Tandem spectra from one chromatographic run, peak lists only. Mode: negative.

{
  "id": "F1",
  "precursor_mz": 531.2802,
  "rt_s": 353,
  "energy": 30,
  "ions": [[249.1863,1.00]]
}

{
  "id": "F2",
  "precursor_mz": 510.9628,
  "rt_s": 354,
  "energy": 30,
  "ions": [[249.7491,0.15],[313.0358,0.44],[415.9850,0.38],[431.0074,1.00]]
}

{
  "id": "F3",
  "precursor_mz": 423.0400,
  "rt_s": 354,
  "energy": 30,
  "ions": [[313.0378,1.00]]
}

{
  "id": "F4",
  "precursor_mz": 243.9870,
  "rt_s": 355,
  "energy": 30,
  "ions": [[242.0217,1.00]]
}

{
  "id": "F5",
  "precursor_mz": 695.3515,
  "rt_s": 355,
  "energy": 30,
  "ions": [[101.0234,0.32],[251.2033,0.88],[397.1366,1.00],[543.0494,0.41]]
}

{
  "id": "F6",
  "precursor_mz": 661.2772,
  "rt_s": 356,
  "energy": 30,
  "ions": [[152.9959,0.99],[171.0054,1.00],[415.4169,0.22],[433.2330,0.30],[661.2806,0.39]]
}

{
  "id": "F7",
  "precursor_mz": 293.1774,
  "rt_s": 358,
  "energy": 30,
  "ions": [[293.1806,1.00]]
}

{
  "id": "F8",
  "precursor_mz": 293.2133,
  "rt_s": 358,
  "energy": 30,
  "ions": [[293.1845,1.00]]
}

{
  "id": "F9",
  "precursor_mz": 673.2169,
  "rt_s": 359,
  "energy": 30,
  "ions": [[673.2209,1.00]]
}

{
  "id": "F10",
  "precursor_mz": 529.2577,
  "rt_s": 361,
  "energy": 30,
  "ions": [[461.2557,1.00]]
}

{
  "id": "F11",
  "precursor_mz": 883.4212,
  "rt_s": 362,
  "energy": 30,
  "ions": [[559.1873,1.00],[577.1994,0.99],[587.5919,0.15],[837.4185,0.44]]
}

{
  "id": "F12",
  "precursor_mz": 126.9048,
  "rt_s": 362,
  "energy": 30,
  "ions": [[126.9036,1.00]]
}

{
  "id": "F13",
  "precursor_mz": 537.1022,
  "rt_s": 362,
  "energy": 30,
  "ions": [[375.0720,1.00]]
}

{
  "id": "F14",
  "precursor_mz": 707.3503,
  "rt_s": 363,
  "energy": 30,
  "ions": [[263.2022,0.82],[397.1349,1.00],[415.1471,0.32]]
}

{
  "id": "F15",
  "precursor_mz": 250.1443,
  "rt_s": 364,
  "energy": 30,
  "ions": [[250.1447,1.00]]
}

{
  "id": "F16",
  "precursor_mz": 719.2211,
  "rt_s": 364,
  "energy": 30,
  "ions": [[397.1365,0.82],[415.1461,0.51],[610.7371,0.13],[614.2059,1.00]]
}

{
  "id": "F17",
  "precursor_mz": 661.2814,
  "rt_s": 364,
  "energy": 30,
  "ions": [[152.9947,0.86],[171.0073,1.00],[279.2328,0.22],[433.2348,0.68],[661.2753,0.40]]
}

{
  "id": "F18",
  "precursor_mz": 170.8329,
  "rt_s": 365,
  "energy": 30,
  "ions": [[134.6489,1.00]]
}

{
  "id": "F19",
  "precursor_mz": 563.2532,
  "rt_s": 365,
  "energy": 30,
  "ions": [[225.0083,0.27],[395.2823,0.14],[563.2537,1.00]]
}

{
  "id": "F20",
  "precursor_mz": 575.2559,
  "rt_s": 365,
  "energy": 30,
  "ions": [[225.0092,0.19],[293.2110,0.71],[463.2727,0.09],[575.2526,1.00]]
}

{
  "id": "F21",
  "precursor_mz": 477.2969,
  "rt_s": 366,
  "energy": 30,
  "ions": [[309.2809,1.00]]
}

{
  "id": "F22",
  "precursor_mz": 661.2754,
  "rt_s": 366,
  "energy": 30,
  "ions": [[152.9953,0.62],[171.0070,1.00],[433.2434,0.61],[661.2758,0.58]]
}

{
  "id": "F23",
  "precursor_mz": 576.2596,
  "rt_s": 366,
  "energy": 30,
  "ions": [[225.0081,0.20],[576.2596,1.00]]
}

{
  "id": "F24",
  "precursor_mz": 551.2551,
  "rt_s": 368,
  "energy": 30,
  "ions": [[225.0086,0.34],[551.2570,1.00]]
}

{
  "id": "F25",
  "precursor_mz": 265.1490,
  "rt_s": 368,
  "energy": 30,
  "ions": [[265.1465,1.00]]
}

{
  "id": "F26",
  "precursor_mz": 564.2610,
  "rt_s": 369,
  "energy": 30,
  "ions": [[564.2586,1.00]]
}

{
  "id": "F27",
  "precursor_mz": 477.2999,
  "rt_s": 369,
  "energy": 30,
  "ions": [[309.2813,1.00]]
}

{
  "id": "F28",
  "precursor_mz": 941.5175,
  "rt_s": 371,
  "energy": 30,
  "ions": [[265.1481,1.00]]
}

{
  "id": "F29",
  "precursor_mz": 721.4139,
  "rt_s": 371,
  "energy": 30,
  "ions": [[101.0239,0.05],[119.0345,0.05],[125.0241,0.05],[161.0450,0.05],[179.0559,0.06],[235.0822,0.12],[277.2175,0.58],[305.0880,0.04],[397.1358,1.00],[415.1464,0.40]]
}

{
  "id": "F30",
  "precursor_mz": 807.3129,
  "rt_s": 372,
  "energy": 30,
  "ions": [[100.9326,0.49],[130.9440,1.00]]
}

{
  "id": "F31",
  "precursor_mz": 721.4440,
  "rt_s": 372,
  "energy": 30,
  "ions": [[101.0239,0.05],[113.0239,0.04],[119.0346,0.05],[125.0241,0.05],[161.0452,0.05],[179.0559,0.06],[235.0822,0.13],[277.2174,0.61],[305.0883,0.04],[397.1357,1.00],[415.1464,0.40]]
}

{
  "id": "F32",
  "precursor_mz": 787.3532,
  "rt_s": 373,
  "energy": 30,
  "ions": [[110.9849,1.00]]
}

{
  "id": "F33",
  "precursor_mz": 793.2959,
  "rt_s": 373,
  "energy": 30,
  "ions": [[116.9282,1.00],[265.1489,0.04]]
}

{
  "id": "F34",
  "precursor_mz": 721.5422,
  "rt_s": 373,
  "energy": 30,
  "ions": [[101.0241,0.05],[113.0239,0.04],[119.0346,0.05],[125.0241,0.05],[143.0346,0.04],[161.0452,0.05],[179.0558,0.05],[235.0823,0.14],[277.2175,0.61],[397.1357,1.00],[415.1465,0.42]]
}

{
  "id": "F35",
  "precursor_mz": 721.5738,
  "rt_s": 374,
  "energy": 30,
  "ions": [[101.0240,0.05],[119.0344,0.05],[125.0241,0.05],[143.0345,0.04],[161.0455,0.05],[179.0560,0.06],[235.0825,0.13],[277.2174,0.61],[397.1358,1.00],[415.1464,0.43]]
}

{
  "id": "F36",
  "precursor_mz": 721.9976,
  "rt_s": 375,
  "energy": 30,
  "ions": [[101.0238,0.07],[113.0243,0.04],[119.0348,0.05],[125.0239,0.06],[143.0345,0.06],[161.0454,0.07],[179.0555,0.08],[235.0822,0.16],[236.0860,0.06],[277.2173,0.45],[278.2208,0.48],[287.0773,0.04],[305.0875,0.05],[397.1357,1.00],[398.1393,0.85],[415.1468,0.44],[416.1498,0.33]]
}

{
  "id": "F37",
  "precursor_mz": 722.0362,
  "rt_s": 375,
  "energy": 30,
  "ions": [[101.0238,0.06],[113.0238,0.05],[119.0341,0.06],[125.0241,0.06],[143.0345,0.05],[161.0454,0.07],[179.0560,0.08],[235.0825,0.14],[236.0854,0.05],[277.2174,0.43],[278.2209,0.48],[287.0769,0.06],[305.0887,0.04],[397.1357,1.00],[398.1390,0.78],[415.1462,0.41],[416.1495,0.32]]
}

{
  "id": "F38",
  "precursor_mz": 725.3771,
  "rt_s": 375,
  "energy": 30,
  "ions": [[120.0398,0.15],[277.2160,0.44],[278.2208,0.96],[279.2246,0.48],[399.1422,1.00],[400.1454,0.78],[401.1436,0.39],[417.1502,0.22],[418.1553,0.30],[419.1571,0.37]]
}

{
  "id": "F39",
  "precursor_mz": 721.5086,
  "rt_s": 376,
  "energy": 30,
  "ions": [[101.0240,0.05],[119.0347,0.04],[125.0242,0.05],[161.0452,0.05],[179.0558,0.05],[235.0824,0.12],[277.2175,0.56],[305.0882,0.04],[397.1358,1.00],[415.1465,0.41]]
}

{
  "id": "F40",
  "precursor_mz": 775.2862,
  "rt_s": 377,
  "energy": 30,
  "ions": [[100.9317,0.07],[377.0186,0.17],[451.0539,0.21],[469.0628,0.18],[729.2756,1.00]]
}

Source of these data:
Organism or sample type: Ipomoea batatas
Instrument: Shimadzu LCMS-9030
Preparation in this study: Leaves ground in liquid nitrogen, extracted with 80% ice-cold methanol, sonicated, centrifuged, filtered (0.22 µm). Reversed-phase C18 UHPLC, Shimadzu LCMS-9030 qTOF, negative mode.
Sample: strain: Atacama; extract: 80% methanol; method: reversed-phase C18, negative mode, Shimadzu LCMS-9030 qTOF; material: leaves; sample source: leaves Biological Replication
Dataset: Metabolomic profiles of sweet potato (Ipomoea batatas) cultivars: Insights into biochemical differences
